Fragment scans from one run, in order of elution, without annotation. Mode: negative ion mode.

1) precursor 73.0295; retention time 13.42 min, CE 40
over 50%: m/z 73.029
up to 15%: m/z 57.400; 69.222

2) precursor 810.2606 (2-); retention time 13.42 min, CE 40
over 50%: m/z 168.030; 169.099; 184.073; 281.127; 760.771; 761.278; 769.776; 770.283; 810.263
15 to 50%: m/z 801.251

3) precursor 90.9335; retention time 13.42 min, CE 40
over 50%: m/z 74.991
15 to 50%: m/z 90.933
up to 15%: m/z 59.967

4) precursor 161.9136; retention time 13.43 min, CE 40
over 50%: m/z 115.921
up to 15%: m/z 161.914

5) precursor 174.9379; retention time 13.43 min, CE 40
over 50%: m/z 156.946
15 to 50%: m/z 78.959

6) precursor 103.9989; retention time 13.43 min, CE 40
over 50%: m/z 53.513; 65.338; 93.755; 97.749

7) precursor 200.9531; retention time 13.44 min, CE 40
over 50%: m/z 156.946; 200.953
15 to 50%: m/z 78.959

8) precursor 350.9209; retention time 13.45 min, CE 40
over 50%: m/z 156.946; 174.957
15 to 50%: m/z 78.959

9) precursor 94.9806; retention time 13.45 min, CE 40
over 50%: m/z 77.970
up to 15%: m/z 59.791; 70.014

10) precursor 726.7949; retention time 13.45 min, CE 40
over 50%: m/z 374.868
15 to 50%: m/z 356.856; 550.830
up to 15%: m/z 78.959; 156.946; 276.889; 278.868; 338.859; 512.409

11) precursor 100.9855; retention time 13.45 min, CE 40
over 50%: m/z 56.623; 73.029; 83.125

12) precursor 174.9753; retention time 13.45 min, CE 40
over 50%: m/z 156.946
15 to 50%: m/z 78.959

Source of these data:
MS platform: Thermo Q Exactive HF-X Orbitrap
Sample: run type: pooled QC; method: negative ion data-dependent MS/MS; chromatography: HILIC; SeQuant ZIC- pHILIC (150 x 2.1mm,5um); material: Blood (serum)
Project: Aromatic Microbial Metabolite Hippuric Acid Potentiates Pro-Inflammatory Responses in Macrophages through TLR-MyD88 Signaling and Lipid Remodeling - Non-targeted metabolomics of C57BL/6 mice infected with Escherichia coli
